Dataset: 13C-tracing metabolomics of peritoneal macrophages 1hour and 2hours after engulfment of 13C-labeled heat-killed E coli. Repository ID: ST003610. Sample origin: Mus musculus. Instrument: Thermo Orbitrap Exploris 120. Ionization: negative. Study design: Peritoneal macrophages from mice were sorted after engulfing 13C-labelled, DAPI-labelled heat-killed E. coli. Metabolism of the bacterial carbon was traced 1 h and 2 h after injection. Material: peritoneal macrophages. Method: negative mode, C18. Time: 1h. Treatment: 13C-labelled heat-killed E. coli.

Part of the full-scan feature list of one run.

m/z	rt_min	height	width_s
776.561	2.13	1.9e5	5
598.370	2.13	1.8e5	8
820.563	2.13	1.7e5	4
373.135	2.13	1.7e5	3
513.238	2.13	1.7e5	3
341.091	2.13	1.7e5	14
385.171	2.13	1.6e5	7
345.168	2.13	1.3e5	5
121.016	2.13	1.2e5	3
625.399	2.13	1.2e5	2
240.077	2.13	1.1e5	1
194.082	2.13	3.5e5	2
808.513	2.13	3.1e5	7
452.294	2.13	2.3e5	12
503.163	2.13	2.1e5	6
495.300	2.13	1.4e5	2
461.349	2.13	1.3e5	5
241.217	2.13	1.3e5	2
561.438	2.13	1.2e5	2
806.497	2.13	9.1e4	5
371.138	2.14	1.0e6	13
389.273	2.14	1.0e6	15
257.212	2.14	8.6e5	2
391.289	2.14	8.3e5	15
524.278	2.14	7.0e5	2
840.576	2.14	4.8e5	10
368.219	2.14	4.3e5	6
817.579	2.14	3.5e5	6
455.268	2.14	3.0e5	4
311.223	2.14	2.6e5	4
792.531	2.14	2.6e5	14
430.182	2.14	2.6e5	9
407.283	2.14	2.2e5	6
284.268	2.14	2.1e5	10
393.296	2.14	2.1e5	2
355.107	2.14	1.8e5	7
327.218	2.14	1.6e5	3
526.314	2.14	1.6e5	2
289.087	2.14	1.5e5	1
477.305	2.14	1.5e5	2
816.531	2.14	1.5e5	2
861.549	2.14	1.5e5	1
501.220	2.14	1.4e5	3
199.170	2.14	1.3e5	3
347.262	2.14	9.1e5	15
761.581	2.14	8.8e5	21
412.171	2.14	5.6e5	11
353.207	2.14	5.0e5	12
784.513	2.14	4.2e5	7
479.118	2.14	4.1e5	9
422.151	2.14	3.5e5	6
818.592	2.14	3.4e5	15
439.256	2.14	2.6e5	2
793.579	2.14	2.2e5	9
738.540	2.14	2.0e5	7
857.675	2.14	1.8e5	11
293.176	2.14	1.7e5	4
390.295	2.14	1.6e5	2
533.420	2.14	1.5e5	2
783.501	2.14	1.4e5	7
97.579	2.14	1.3e5	6
443.196	2.14	8.5e5	10
548.425	2.14	1.7e5	5
421.263	2.14	1.6e5	11
872.694	2.15	2.0e5	6
312.172	2.15	1.4e5	2
393.224	2.15	1.1e5	2
269.212	2.15	7.5e5	4
253.145	2.15	2.5e5	2
481.115	2.15	2.1e5	13
115.040	2.15	1.9e5	2
185.155	2.15	1.7e5	3
795.924	2.15	1.6e5	8
739.534	2.15	1.4e5	5
281.249	2.15	1.3e5	10
366.163	2.16	6.9e5	11
782.497	2.16	3.8e5	11
759.501	2.16	3.2e5	9
787.926	2.16	2.4e5	7
447.171	2.16	1.8e5	14
413.197	2.16	1.7e5	2
372.294	2.16	1.7e5	5
135.042	2.16	1.6e5	7
430.871	2.16	8.6e5	2
420.153	2.16	7.8e5	9
378.294	2.16	6.0e5	17
432.868	2.16	3.6e5	1
318.905	2.16	3.4e5	2
464.851	2.16	2.1e5	2
134.865	2.16	9.9e4	2
428.874	2.17	9.9e5	2
243.196	2.17	6.8e5	2
83.050	2.17	5.9e5	1
225.150	2.17	5.9e5	3
308.198	2.17	4.1e5	8
413.166	2.17	3.9e5	11
426.876	2.17	3.7e5	2
488.895	2.17	3.4e5	2
466.848	2.17	3.3e5	1
375.257	2.17	3.3e5	8
